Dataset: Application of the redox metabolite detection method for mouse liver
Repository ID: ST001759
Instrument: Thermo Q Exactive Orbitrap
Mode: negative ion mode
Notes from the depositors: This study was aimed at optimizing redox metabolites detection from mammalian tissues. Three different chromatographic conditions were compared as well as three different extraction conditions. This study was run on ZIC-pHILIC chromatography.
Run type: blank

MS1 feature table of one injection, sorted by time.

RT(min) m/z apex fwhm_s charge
14.73 163.077 1.7e4 45 -
14.73 86.025 1.6e4 30 -
14.73 166.044 1.5e4 18 -
14.73 235.134 1.5e4 5 -
14.73 336.899 1.3e4 12 -
14.73 179.989 1.2e4 6 -
14.76 247.912 1.8e4 6 -
14.76 155.947 1.8e4 14 -
14.76 162.093 1.8e4 20 -
14.76 236.105 1.7e4 12 -
14.76 251.947 1.6e4 9 -
14.76 221.118 1.6e4 16 -
14.76 86.000 1.3e4 17 -
14.76 308.884 1.2e4 6 -
14.78 291.895 1.5e4 11 -
14.78 96.988 1.7e4 11 -
14.78 166.066 1.4e4 9 -
14.78 248.928 1.3e4 15 -
14.78 233.191 1.3e4 11 -
14.78 388.854 1.2e4 11 -
14.78 238.128 1.2e4 6 -
14.81 123.045 1.9e4 23 -
14.81 118.009 1.6e4 11 -
14.81 123.020 1.3e4 9 -
14.81 160.062 1.1e4 9 -
14.83 163.113 2.1e4 51 -
14.83 145.087 1.7e4 20 -
14.83 166.015 1.6e4 8 -
14.83 139.077 1.6e4 38 -
14.83 153.031 1.4e4 14 -
14.83 337.206 1.4e4 5 -
14.83 168.949 1.2e4 8 -
14.83 224.028 1.2e4 9 -
14.83 206.163 1.2e4 6 -
14.86 125.061 1.8e4 9 -
14.86 126.020 1.8e4 29 -
14.86 328.888 1.5e4 11 -
14.86 118.942 1.5e4 15 -
14.86 150.938 1.4e4 12 -
14.86 378.857 1.2e4 5 -
14.88 149.061 1.8e4 23 -
14.88 225.186 1.5e4 5 -
14.88 134.986 1.4e4 11 -
14.88 83.014 1.3e4 15 -
14.88 240.059 1.3e4 6 -
14.88 408.900 1.2e4 15 -
14.91 156.955 1.5e4 15 -
14.91 130.051 1.5e4 38 -
14.91 327.181 1.4e4 12 -
14.91 153.056 1.3e4 9 -
14.91 166.051 1.2e4 23 -
14.91 262.153 1.2e4 5 -
14.93 234.158 2.3e4 6 -
14.93 201.113 1.9e4 71 -
14.93 159.103 1.8e4 17 -
14.93 247.170 1.7e4 4 -
14.93 308.883 1.5e4 6 -
14.93 94.030 1.3e4 11 -
14.93 316.884 1.2e4 9 -
14.96 266.151 1.9e4 7 -
14.96 170.997 1.7e4 9 -
14.96 181.959 1.5e4 8 -
14.96 269.212 1.5e4 14 -
14.96 322.871 1.4e4 5 -
14.96 362.866 1.2e4 6 -
14.96 141.019 1.2e4 11 -
14.98 118.942 1.9e4 6 -
14.98 388.855 1.8e4 4 -
14.98 140.035 1.7e4 12 -
14.98 291.895 1.6e4 9 -
14.98 103.999 1.3e4 11 -
14.98 280.236 1.2e4 8 -
14.98 440.860 1.2e4 11 -
14.98 207.012 1.1e4 8 -
15.01 255.901 2.2e4 6 -
15.01 428.826 1.7e4 11 -
15.01 251.165 1.5e4 9 -
15.01 168.961 1.3e4 8 -
15.01 442.834 1.1e4 6 -
15.03 221.155 2.1e4 7 -
15.03 162.093 1.7e4 11 -
15.03 249.171 1.7e4 9 -
15.03 431.031 1.4e4 7 -
15.03 170.082 1.3e4 15 -
15.03 130.096 1.1e4 8 -
15.06 166.044 1.2e4 11 -
15.08 156.955 2.0e4 9 -
15.08 179.056 1.6e4 8 -
15.08 292.192 1.3e4 17 -
15.08 340.862 1.3e4 9 -
15.08 252.944 1.3e4 7 -
15.11 166.066 1.9e4 17 -
15.11 163.076 1.6e4 6 -
15.11 119.050 1.6e4 20 -
15.11 164.955 1.2e4 6 -
15.13 211.134 2.1e4 47 -
15.13 141.056 2.1e4 30 -
15.13 130.087 2.0e4 26 -
15.13 116.035 1.9e4 30 -
15.13 234.933 1.6e4 10 -
15.13 183.139 1.6e4 6 -
15.13 197.082 1.4e4 12 -
15.13 96.988 1.2e4 8 -
15.16 169.098 2.2e4 26 -
15.16 165.997 2.0e4 15 -
15.16 234.945 1.8e4 21 -
15.16 162.093 1.4e4 8 -
15.16 235.134 1.1e4 6 -
15.18 388.855 1.7e4 4 -
15.18 96.960 1.7e4 15 -
15.18 173.118 1.6e4 20 -
15.18 257.925 1.5e4 18 -
15.18 328.888 1.3e4 6 -
15.18 94.030 1.2e4 18 -
15.18 112.004 1.1e4 8 -
15.21 137.967 2.1e4 29 -
15.21 288.895 1.8e4 8 -
15.21 225.150 1.6e4 18 -
15.21 150.938 1.5e4 17 -
15.21 83.014 1.4e4 6 -
15.21 370.844 1.2e4 6 -
15.23 197.958 2.1e4 48 -
15.23 159.103 1.7e4 20 -
15.23 168.013 1.5e4 6 -
15.23 450.817 1.5e4 6 -
15.23 300.894 1.4e4 6 -
15.23 155.947 1.3e4 8 -
15.23 109.030 1.3e4 8 -
15.23 186.115 1.2e4 6 -
15.26 221.118 1.5e4 6 -
15.26 144.030 1.4e4 9 -
15.26 482.826 1.3e4 6 -
15.26 355.188 1.2e4 6 -
15.28 163.113 2.0e4 26 -
15.28 227.129 1.8e4 9 -
15.28 250.152 1.4e4 6 -
15.31 163.077 1.9e4 6 -
15.31 212.075 1.8e4 21 -
15.31 166.066 1.3e4 6 -
15.31 285.878 1.2e4 7 -
15.31 241.057 1.2e4 9 -
15.33 141.056 1.7e4 15 -
15.33 149.061 1.7e4 18 -
15.33 255.901 1.7e4 6 -
15.33 139.077 1.5e4 11 -
15.33 251.165 1.4e4 5 -
15.36 123.045 2.1e4 15 -
15.36 183.139 1.8e4 8 -
15.36 140.035 1.5e4 15 -
15.36 322.871 1.3e4 6 -
15.36 450.818 1.1e4 5 -
15.38 156.952 1.6e4 30 -
15.38 428.826 1.6e4 6 -
15.38 372.067 1.4e4 9 -
15.38 440.861 1.2e4 11 -
15.41 182.956 2.0e4 30 -
15.41 130.087 2.0e4 36 -
15.41 227.129 1.6e4 9 -
15.41 353.201 1.4e4 6 -
15.41 239.202 1.3e4 15 -
15.41 252.944 1.3e4 8 -
15.41 331.000 1.2e4 4 -
15.41 107.934 1.1e4 9 -
15.41 224.165 1.1e4 4 -
15.43 139.015 1.4e4 12 -
15.43 253.145 1.3e4 12 -
15.43 197.097 1.2e4 14 -
15.43 240.059 1.2e4 18 -
15.43 255.919 1.2e4 5 -
15.46 165.997 2.4e4 42 -
15.46 414.846 2.1e4 20 -
15.46 168.013 1.7e4 36 -
15.46 236.105 1.5e4 7 -
15.46 119.050 1.5e4 9 -
15.46 355.188 1.3e4 11 -
15.46 370.844 1.2e4 5 -
15.49 464.991 1.3e4 6 -
15.49 77.970 1.2e4 8 -
15.49 183.139 1.2e4 6 -
15.51 139.077 2.0e4 23 -
15.51 236.174 2.0e4 6 -
15.51 308.883 1.9e4 4 -
15.51 251.947 1.7e4 14 -
15.51 187.061 1.5e4 18 -
15.51 163.077 1.4e4 8 -
15.51 166.044 1.3e4 8 -
15.51 221.082 1.3e4 6 -
15.51 341.869 1.3e4 5 -
15.51 233.925 1.3e4 7 -
15.51 431.031 1.2e4 23 -
15.51 134.961 1.2e4 17 -
15.54 278.882 2.1e4 15 -
15.54 159.103 1.9e4 63 -
15.54 108.046 1.5e4 18 -
15.54 83.014 1.4e4 17 -
15.54 206.163 1.4e4 20 -
15.54 291.160 1.3e4 6 -
15.54 181.087 1.2e4 9 -
15.54 164.036 1.2e4 12 -
15.56 134.986 2.1e4 39 -
